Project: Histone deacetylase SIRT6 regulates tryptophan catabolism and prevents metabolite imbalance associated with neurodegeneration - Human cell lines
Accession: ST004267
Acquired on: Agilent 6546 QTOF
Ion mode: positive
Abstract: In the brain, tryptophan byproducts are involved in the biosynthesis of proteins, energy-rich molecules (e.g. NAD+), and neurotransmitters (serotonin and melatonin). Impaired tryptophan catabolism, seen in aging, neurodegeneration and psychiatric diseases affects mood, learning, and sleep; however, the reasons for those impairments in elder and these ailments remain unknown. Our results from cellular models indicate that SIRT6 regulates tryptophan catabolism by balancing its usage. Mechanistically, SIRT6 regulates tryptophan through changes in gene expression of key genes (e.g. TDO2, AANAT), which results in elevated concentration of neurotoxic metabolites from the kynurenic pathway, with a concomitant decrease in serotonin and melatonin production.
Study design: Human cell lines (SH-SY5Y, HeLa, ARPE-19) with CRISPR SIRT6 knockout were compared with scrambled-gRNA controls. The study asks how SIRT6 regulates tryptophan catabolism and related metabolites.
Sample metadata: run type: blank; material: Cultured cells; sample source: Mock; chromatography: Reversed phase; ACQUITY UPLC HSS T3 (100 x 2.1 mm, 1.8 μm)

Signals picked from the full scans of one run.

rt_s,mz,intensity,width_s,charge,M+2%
1034,784.664,9.9e3,11,-,-
1034,752.672,9.8e3,13,-,-
1034,445.330,9.4e3,9,-,-
1036,890.773,7.5e4,14,1,-
1036,348.346,7.2e4,9,1,-
1036,892.793,6.8e4,16,1,26
1036,908.787,5.4e4,14,1,-
1036,958.804,5.3e4,15,1,-
1036,910.803,5.0e4,16,1,-
1036,904.759,5.0e4,16,1,-
1036,91.123,4.6e4,10,-,-
1036,304.299,4.2e4,43,1,-
1036,930.773,3.8e4,16,1,-
1036,740.638,3.6e4,14,1,-
1036,950.800,3.2e4,14,-,-
1036,754.653,3.0e4,14,1,-
1036,976.815,3.0e4,14,1,-
1036,686.540,2.9e4,16,1,-
1036,213.977,2.9e4,15,-,-
1036,838.746,2.7e4,15,1,26
1036,357.277,2.6e4,14,-,-
1036,918.808,2.5e4,20,1,-
1036,227.024,2.5e4,9,-,-
1036,766.654,2.4e4,14,1,-
1036,738.663,2.2e4,19,1,-
1036,588.554,2.1e4,18,1,-
1036,920.783,2.0e4,15,1,74
1036,250.048,2.0e4,6,-,-
1036,916.789,1.9e4,6,1,-
1036,466.280,1.9e4,11,-,-
1036,726.625,1.8e4,13,1,-
1036,781.670,1.8e4,11,1,-
1036,820.700,1.8e4,13,1,-
1036,876.761,1.8e4,14,-,-
1036,764.674,1.6e4,13,1,-
1036,880.759,1.5e4,14,1,-
1036,752.639,1.4e4,14,-,-
1036,753.637,1.4e4,13,-,-
1036,561.411,1.3e4,11,-,-
1036,924.783,1.3e4,13,-,-
1036,972.785,1.3e4,14,1,-
1036,756.632,1.2e4,13,-,-
1036,838.711,1.2e4,13,-,-
1036,417.314,1.2e4,8,-,-
1036,792.703,1.2e4,15,-,-
1036,191.048,1.1e4,9,-,-
1036,728.601,1.1e4,11,-,-
1036,848.730,1.1e4,18,-,-
1036,229.021,1.1e4,6,-,-
1036,770.649,1.1e4,13,-,-
1036,693.490,1.1e4,8,-,-
1036,956.788,1.1e4,16,1,-
1036,502.408,1.1e4,6,-,-
1036,726.644,1.1e4,9,-,-
1036,580.513,1.1e4,8,-,-
1036,975.803,1.1e4,14,-,-
1036,522.471,1.0e4,6,-,-
1036,401.303,1.0e4,10,-,-
1036,574.575,9.9e3,23,-,-
1036,714.586,9.9e3,24,-,-
1036,608.595,9.8e3,10,-,-
1036,778.687,9.5e3,9,-,-
1036,138.127,9.4e3,53,-,-
1036,502.351,9.2e3,5,-,-
1036,590.569,9.1e3,23,-,-
1037,710.643,7.4e4,14,1,41
1037,748.583,7.0e4,10,1,16
1037,936.818,6.0e4,15,1,-
1037,544.456,5.2e4,10,1,-
1037,642.514,5.0e4,15,1,-
1037,143.154,4.8e4,26,-,-
1037,740.674,4.6e4,13,1,-
1037,794.569,3.6e4,11,1,-
1037,766.689,3.5e4,14,1,36
1037,788.607,2.4e4,8,1,-
1037,978.831,2.4e4,15,1,45
1037,328.232,2.3e4,16,-,-
1037,621.433,2.2e4,9,-,-
1037,850.746,2.2e4,15,1,-
1037,948.785,2.1e4,15,1,-
1037,780.668,2.1e4,15,-,-
1037,536.487,1.9e4,11,-,-
1037,862.746,1.7e4,15,1,-
1037,946.800,1.7e4,14,1,79
1037,807.684,1.5e4,10,-,-
1037,836.578,1.5e4,9,-,-
1037,836.730,1.5e4,19,1,-
1037,556.529,1.4e4,16,-,-
1037,888.760,1.3e4,15,-,-
1037,808.698,1.3e4,14,1,-
1037,533.383,1.2e4,10,-,-
1037,948.817,1.2e4,15,-,-
1037,444.305,1.2e4,20,-,-
1037,792.669,1.1e4,15,1,-
1037,698.589,1.0e4,13,-,-
1037,385.308,1.0e4,15,-,-
1037,790.690,1.0e4,10,-,-
1037,648.620,9.9e3,23,-,-
1037,448.289,9.9e3,14,-,-
1037,923.800,9.8e3,9,-,-
1037,358.294,9.4e3,10,-,-
1037,312.229,9.4e3,16,-,-
1037,636.627,9.4e3,11,-,-
1037,548.466,9.4e3,14,-,-
1037,712.606,9.3e3,16,-,-
1037,726.657,9.1e3,13,-,-
1037,744.650,9.1e3,9,-,-
1038,306.169,6.1e4,19,1,-
1038,196.154,3.8e4,14,-,-
1038,744.581,3.7e4,10,1,-
1038,113.071,3.7e4,10,-,-
1038,951.825,3.5e4,11,1,31
1038,790.594,2.9e4,9,1,-
1038,492.403,2.6e4,10,1,-
1038,925.814,2.4e4,9,1,-
1038,877.760,2.2e4,13,1,46
1038,684.626,2.2e4,14,1,-
1038,946.775,1.9e4,15,-,-
1038,730.565,1.8e4,18,1,-
1038,360.216,1.7e4,15,-,-
1038,372.258,1.6e4,18,-,-
1038,400.211,1.5e4,15,-,-
1038,334.331,1.5e4,16,-,-
1038,823.709,1.5e4,18,-,-
1038,492.461,1.4e4,10,-,-
1038,713.649,1.4e4,11,-,-
1038,622.611,1.3e4,15,-,-
1038,448.435,1.3e4,14,-,-
1038,945.783,1.2e4,11,-,-
1038,114.066,1.2e4,6,-,-
1038,903.774,1.2e4,11,-,-
1038,770.568,1.2e4,13,-,-
1038,723.638,1.2e4,6,-,-
1038,774.593,1.1e4,13,-,-
1038,905.788,1.1e4,10,-,-
1038,762.563,1.1e4,5,-,-
1038,742.536,1.1e4,6,-,-
1038,665.461,9.5e3,8,-,-
1038,582.590,9.5e3,13,-,-
1038,494.417,9.2e3,14,-,-
1039,444.378,4.4e4,6,-,-
1039,130.097,4.1e4,14,-,-
1039,284.206,3.9e4,19,-,-
1039,436.341,2.9e4,16,1,-
1039,631.495,1.4e4,16,1,-
1039,72.080,1.4e4,16,-,-
1039,504.358,1.3e4,15,-,-
1039,949.801,1.0e4,16,-,-
1039,313.365,1.0e4,10,-,-
1041,176.139,6.7e4,8,-,-
1041,129.987,4.6e4,16,-,-
1041,917.766,3.1e4,158,1,37
1041,104.107,2.4e4,26,-,-
1041,445.376,2.0e4,5,-,-
1041,943.781,1.4e4,152,-,-
1041,393.207,1.3e4,13,-,-
1042,721.505,2.8e4,18,-,-
1042,197.974,1.4e4,15,-,-
1042,60.055,1.4e4,8,-,-
1042,365.887,1.3e4,5,-,-
1042,887.728,1.2e4,9,-,-
1042,723.496,1.1e4,29,-,-
1042,912.730,1.1e4,19,-,-
1042,867.702,1.0e4,13,-,-
1042,935.728,1.0e4,19,1,-
1042,145.961,9.7e3,5,-,-
1042,116.082,9.6e3,13,-,-
1042,843.700,9.2e3,24,-,-
1043,265.962,3.9e4,10,-,-
1043,722.506,2.4e4,14,-,-
1043,281.936,1.7e4,6,-,-
1043,693.455,1.4e4,9,-,-
1043,270.977,1.3e4,10,-,-
1043,885.702,1.1e4,24,-,-
1044,517.349,2.5e4,9,-,-
1044,561.375,2.4e4,11,1,-
1044,925.688,2.3e4,18,1,-
1044,649.428,2.3e4,9,-,-
1044,857.661,1.8e4,6,1,-
1044,927.701,1.8e4,5,1,-
1044,342.850,1.7e4,8,-,-
1044,473.323,1.7e4,15,-,-
1044,503.333,1.7e4,11,-,-
1044,429.297,1.6e4,15,-,-
1044,547.359,1.6e4,11,-,-
1044,591.385,1.5e4,8,-,-
1044,899.672,1.5e4,8,-,-
1044,459.307,1.4e4,6,-,-
1044,401.936,1.4e4,19,-,-
1044,546.812,1.3e4,6,-,-
1044,478.825,1.3e4,6,-,-
1044,635.412,1.2e4,10,-,-
1044,258.898,1.2e4,14,-,-
1044,901.686,1.2e4,6,-,-
1044,897.657,1.1e4,11,-,-
1044,415.281,1.1e4,18,-,-
1044,489.318,1.1e4,10,-,-
1044,953.719,1.0e4,6,-,-
1044,929.719,1.0e4,6,-,-
1044,951.702,9.7e3,14,-,-
1044,679.438,9.4e3,8,-,-
1044,232.896,9.3e3,8,-,-
1046,633.453,5.2e4,9,1,-
1046,385.270,2.5e4,13,-,-
1046,605.401,2.3e4,8,2,-
1046,677.479,2.2e4,14,1,-
1046,537.911,1.5e4,15,-,-
1046,371.255,1.4e4,14,-,-
1046,459.355,1.3e4,16,-,-
1046,954.734,1.2e4,15,-,-
1046,469.924,1.2e4,19,-,-
1046,131.162,1.1e4,64,-,-
1046,455.369,1.1e4,8,-,-
1046,141.138,1.0e4,29,-,-
1046,614.800,1.0e4,10,-,-
1046,818.762,9.8e3,10,-,-
1046,886.749,9.7e3,10,-,-
1046,394.869,9.7e3,15,-,-
1047,429.318,7.2e4,13,1,-
1047,575.411,5.9e4,10,1,-
1047,517.370,4.1e4,11,1,-
1047,326.876,3.3e4,18,-,-
1047,561.395,2.8e4,11,1,-
1047,685.434,2.5e4,21,1,-
1047,462.852,2.3e4,15,-,-
1047,666.814,2.3e4,13,-,-
1047,530.840,2.2e4,14,-,-
1047,663.464,2.2e4,11,1,-
1047,216.922,2.1e4,20,-,-
1047,598.828,2.1e4,13,-,-
1047,135.003,1.7e4,16,-,-
1047,305.156,1.6e4,28,-,-
1047,145.108,1.5e4,9,-,-
1047,420.884,1.4e4,14,-,-
1047,445.312,1.4e4,13,-,-
1047,352.897,1.2e4,16,-,-
1047,725.121,1.1e4,5,-,-
1047,707.490,1.1e4,9,-,-
1047,799.625,1.1e4,11,1,-
1047,108.068,9.7e3,8,-,-
1047,349.182,9.6e3,10,-,-
1047,215.125,9.6e3,23,-,-
1048,531.386,7.4e4,11,1,9
1048,355.281,7.1e4,10,1,-
1048,473.344,5.8e4,11,1,-
1048,217.104,5.0e4,29,-,-
1048,619.438,3.4e4,11,1,-
1048,734.802,2.4e4,13,-,-
1048,802.790,2.4e4,11,-,-
1048,261.130,2.4e4,29,-,-
1048,401.286,2.3e4,13,-,-
1048,938.763,2.1e4,10,1,-
1048,605.420,2.0e4,11,1,-
1048,190.901,1.7e4,11,-,-
1048,556.858,1.4e4,13,-,-
1048,80.948,1.3e4,23,-,-
1048,488.871,1.2e4,13,-,-
1048,565.479,1.1e4,9,-,-
1048,964.781,1.1e4,6,-,-
1048,624.846,1.1e4,10,-,-
1048,692.833,1.0e4,11,-,-
1048,760.820,1.0e4,8,-,-
1048,896.793,9.9e3,10,-,-
1048,489.338,9.5e3,6,-,-
1049,325.271,6.0e4,8,1,-
1049,173.078,4.6e4,25,-,-
1049,385.291,4.5e4,10,1,-
1049,185.115,3.9e4,26,-,-
1049,341.265,2.8e4,10,-,-
1049,870.777,2.3e4,11,-,-
1049,311.255,2.0e4,11,-,-
1049,65.024,1.6e4,10,-,-
1049,258.889,1.5e4,13,-,-
1049,357.260,1.5e4,11,-,-
1049,283.093,1.4e4,8,-,-
1049,649.446,1.2e4,10,1,-
1049,793.487,1.1e4,9,-,-
1049,815.476,1.1e4,18,-,-
1049,828.807,1.0e4,6,-,-
1049,741.873,9.6e3,13,-,-
1049,673.885,9.4e3,13,-,-
1049,809.860,9.4e3,11,-,-
1049,877.847,9.1e3,11,-,-
1051,201.232,5.6e4,11,1,-
1051,65.012,5.4e4,10,-,-
1051,582.861,4.2e4,13,-,-
1051,650.848,3.9e4,13,-,-
1051,786.823,3.6e4,11,1,-
1051,854.810,3.5e4,10,-,-
1051,718.836,3.5e4,13,-,-
1051,922.797,3.3e4,9,-,-
1051,990.785,3.3e4,9,-,-
1052,79.989,6.2e4,24,-,-
1052,378.899,5.4e4,15,-,-
1052,446.887,4.9e4,15,-,-
1052,514.874,4.9e4,15,-,-
1052,310.912,4.2e4,16,-,-
1052,174.938,3.8e4,14,-,-
1052,701.408,3.5e4,18,1,19
1052,189.052,1.8e4,18,-,-
1052,341.244,1.5e4,14,-,-
1053,194.117,4.6e4,18,-,-
1053,116.107,4.1e4,45,-,-
1053,165.113,3.8e4,5,-,-
1053,162.907,2.3e4,23,-,-
1053,113.107,1.8e4,40,-,-
1053,771.507,1.6e4,9,1,-
1053,108.080,1.4e4,10,-,-
1053,210.148,1.4e4,10,-,-
1053,174.017,1.4e4,9,-,-
1053,210.112,1.3e4,8,-,-
1053,320.863,1.1e4,15,-,-
1053,456.838,1.1e4,13,-,-
1053,388.850,1.1e4,15,-,-
1054,176.139,7.2e4,10,1,16
1054,540.446,6.9e4,16,1,10
1054,141.113,6.4e4,8,-,-
1054,131.037,5.6e4,6,-,-
1054,157.108,3.8e4,4,-,-
1054,512.414,3.7e4,18,-,-
1054,194.153,3.5e4,5,-,-
1054,931.526,3.0e4,16,1,-
1054,614.482,2.9e4,19,-,-
1054,298.346,2.7e4,6,-,-
1054,258.279,2.5e4,6,-,-
1054,113.071,2.5e4,10,-,-
1054,672.524,1.8e4,19,1,-
1054,851.463,1.2e4,16,-,-
1054,158.096,1.2e4,9,-,-
1056,394.352,7.2e4,16,1,-
1056,139.050,5.7e4,8,-,-
1056,364.341,5.7e4,15,1,-
1056,720.552,4.3e4,16,-,-
1056,468.388,4.2e4,16,1,-
1056,424.362,3.7e4,16,1,-
1056,350.326,3.3e4,15,1,-
1056,628.498,3.2e4,15,1,-
1056,658.509,1.9e4,18,-,-
1056,600.467,1.8e4,19,1,-
1056,151.096,1.5e4,19,-,-
1056,680.479,1.3e4,11,-,-
1056,163.132,1.3e4,19,-,-
1056,278.138,1.2e4,10,-,-
1056,100.075,1.2e4,15,-,-
1056,166.097,1.1e4,10,-,-
1056,148.097,9.9e3,6,-,-
1056,168.123,9.4e3,11,-,-
1056,391.341,9.1e3,14,-,-
1057,526.430,6.5e4,18,1,-
1057,584.472,4.3e4,18,1,-
1057,380.336,3.2e4,18,1,-
1057,556.441,2.7e4,18,1,-
1057,195.122,2.0e4,20,-,-
1057,336.310,1.5e4,18,-,-
1057,716.547,1.2e4,18,1,-
1057,440.357,1.2e4,21,-,-
1057,702.535,1.2e4,16,-,-
1057,300.201,1.0e4,19,-,-
1057,256.175,1.0e4,16,-,-
1057,344.227,9.9e3,18,-,-
1057,352.305,9.5e3,20,-,-
1057,760.579,9.5e3,21,-,-
1058,931.734,6.0e4,10,1,26
1058,570.456,4.5e4,18,1,-
1058,905.718,4.2e4,11,1,25
1058,957.750,2.5e4,11,1,35
1058,368.424,1.9e4,9,-,-
1058,465.318,9.9e3,13,-,-
1058,180.080,9.0e3,6,-,-
1059,272.258,5.3e4,6,-,-
1059,294.240,2.3e4,8,-,-
1059,747.490,2.2e4,29,1,-
1059,196.154,2.2e4,13,-,-
1059,738.502,2.0e4,23,1,-
1059,240.243,1.5e4,9,-,-
1059,706.556,1.5e4,15,1,-
1059,891.751,1.4e4,14,-,-
1059,310.213,1.3e4,5,-,-
1059,644.493,1.3e4,16,-,-
1059,848.440,1.2e4,8,1,-
1059,605.452,1.1e4,19,-,-
1059,631.468,1.1e4,18,-,-
1059,212.212,1.0e4,8,-,-
1059,659.512,9.4e3,15,-,-
1061,105.954,4.6e4,36,-,-
1061,826.458,2.4e4,11,1,-
1061,802.459,2.1e4,15,-,-
1061,938.835,1.6e4,9,1,-
1061,733.558,1.5e4,33,1,-
1061,828.471,1.2e4,13,-,-
1061,912.819,1.2e4,13,-,-
1061,832.504,1.0e4,8,-,-
1061,683.507,9.3e3,10,-,-
1062,804.476,6.7e4,13,1,-
1062,504.359,5.2e4,14,1,-
1062,725.508,4.1e4,19,1,18
1062,856.502,2.1e4,13,1,-
1062,721.556,2.0e4,16,-,-
1062,732.574,1.9e4,14,-,-
1062,766.537,1.8e4,16,-,-
